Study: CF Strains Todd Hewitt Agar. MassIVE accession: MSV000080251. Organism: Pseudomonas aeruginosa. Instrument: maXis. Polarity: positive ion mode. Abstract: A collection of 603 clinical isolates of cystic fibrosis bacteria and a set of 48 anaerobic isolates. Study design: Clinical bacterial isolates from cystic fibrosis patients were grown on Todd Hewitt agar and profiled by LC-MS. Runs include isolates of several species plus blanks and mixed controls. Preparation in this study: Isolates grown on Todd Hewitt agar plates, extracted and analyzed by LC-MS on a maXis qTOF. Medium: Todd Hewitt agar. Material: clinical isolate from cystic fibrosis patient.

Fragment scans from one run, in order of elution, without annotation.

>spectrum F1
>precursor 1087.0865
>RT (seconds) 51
         m/z    intensity
=========================
     120.084            4
     166.086           13
     167.088            5
     168.095            4
     268.079            6
     365.104            6
     922.009          100
     922.152            4
     923.012           21
     923.081            7
    1001.372            6

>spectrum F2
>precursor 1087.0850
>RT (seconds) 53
         m/z    intensity
=========================
     120.083            7
     166.083           16
     167.092            9
     251.146            5
     314.115            5
     608.150            6
     790.102            7
     904.201            8
     922.013          100
     923.010           27
     924.002           12
    1015.209            5

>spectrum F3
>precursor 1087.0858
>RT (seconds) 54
         m/z    intensity
=========================
     120.079            4
     166.089           19
     188.073            6
     298.135            6
     313.046            6
     513.200            5
     555.128            7
     562.181            6
     660.167            6
     716.658            6
     814.851            7
     917.562            7
     922.008          100
     923.005           19
     924.019            6

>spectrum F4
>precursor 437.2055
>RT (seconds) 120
         m/z    intensity
=========================
      84.046           12
     115.039            8
     130.051           19
     136.077           38
     147.078           45
     157.094            9
     169.135           19
     178.134           15
     212.100           10
     227.102           39
     227.129            9
     230.108            8
     244.036            8
     244.130          100
     244.997            9
     245.126           16
     250.967            9
     261.125           10
     290.093            9
     317.084           11
     375.120            9
     418.184           14

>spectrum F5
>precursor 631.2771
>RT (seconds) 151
         m/z    intensity
=========================
     143.085            9
     150.057            9
     166.054           15
     185.167            9
     192.190           10
     195.111            8
     201.127           10
     217.119            9
     244.131           10
     263.107          100
     302.078            8
     310.137            9
     348.197           10
     351.165            9
     357.218           11
     361.184            9
     369.181           16
     410.118           10
     427.086            9
     466.232           16
     613.259           12
     631.271           41

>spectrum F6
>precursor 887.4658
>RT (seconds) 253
         m/z    intensity
=========================
     233.134            7
     244.130            6
     261.122            6
     314.190            5
     326.212            8
     337.221           15
     360.185            6
     365.216           19
     476.262            8
     480.282           27
     481.289            8
     505.246            5
     534.274            5
     552.381            6
     562.264            7
     574.350            5
     627.358            5
     772.393           10
     773.403            6
     850.366            6
     885.441            6
     887.464          100

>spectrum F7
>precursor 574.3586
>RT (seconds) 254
         m/z    intensity
=========================
     116.071            6
     140.059            6
     169.133            6
     183.154            7
     213.123            9
     217.131            6
     223.155           10
     229.154            8
     230.110            7
     244.128            6
     245.123            6
     253.103            7
     314.197            6
     318.208            7
     346.214            8
     364.224           11
     415.165           12
     461.273           49
     462.278           13
     473.316            7
     501.293            8
     574.357          100

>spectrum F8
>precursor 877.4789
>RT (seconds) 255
         m/z    intensity
=========================
     116.067            4
     152.060            4
     217.135            4
     244.121            8
     258.132            4
     359.180            4
     381.198            4
     423.163            4
     430.259            4
     482.909            4
     532.259            5
     552.374            6
     639.050            4
     686.401            4
     756.143            4
     801.874            4
     828.360            4
     833.457            7
     837.414            5
     861.983            4
     866.448            4
     877.480          100

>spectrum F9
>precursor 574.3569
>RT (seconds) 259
         m/z    intensity
=========================
     183.145           29
     195.114           23
     198.108           28
     213.086           45
     217.131           63
     218.134           23
     229.153           79
     230.117           27
     251.152           26
     261.123           24
     264.094           32
     277.154           52
     326.231           23
     339.235           29
     365.207           43
     431.064           29
     461.275           42
     462.278           34
     482.678           37
     517.210           22
     544.260           23
     574.357          100

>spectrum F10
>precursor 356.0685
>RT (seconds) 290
         m/z    intensity
=========================
     123.114           22
     173.087           14
     177.164           16
     179.060           24
     207.056          100
     208.060           33
     219.027           20
     225.065           24
     226.073           28
     237.034           14
     244.040           16
     251.046           18
     253.041           51
     254.047           14
     254.078           23
     255.046           33
     256.044           26
     264.009           15
     265.073           16
     273.054           51
     300.711           15
     305.154           15

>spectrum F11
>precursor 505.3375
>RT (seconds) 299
         m/z    intensity
=========================
      91.052            8
     129.103            9
     146.058            9
     155.125           10
     163.032            7
     166.108            8
     173.100            8
     184.068            8
     188.074            9
     209.100           19
     250.945            8
     256.868            8
     266.204            8
     267.067            9
     273.082            8
     285.163           13
     305.109            8
     309.133            8
     317.050            8
     391.202            8
     415.281            8
     505.336          100

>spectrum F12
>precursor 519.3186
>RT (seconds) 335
         m/z    intensity
=========================
     132.049           15
     159.066           10
     178.971           12
     222.006           11
     223.138           12
     260.164          100
     260.998           10
     261.033           14
     261.169           41
     292.124           15
     292.196           11
     305.185           12
     313.039           12
     333.001           11
     334.985           11
     335.218           12
     352.009           12
     354.868           12
     358.984           10
     395.191           10
     400.135           12
     414.072           15
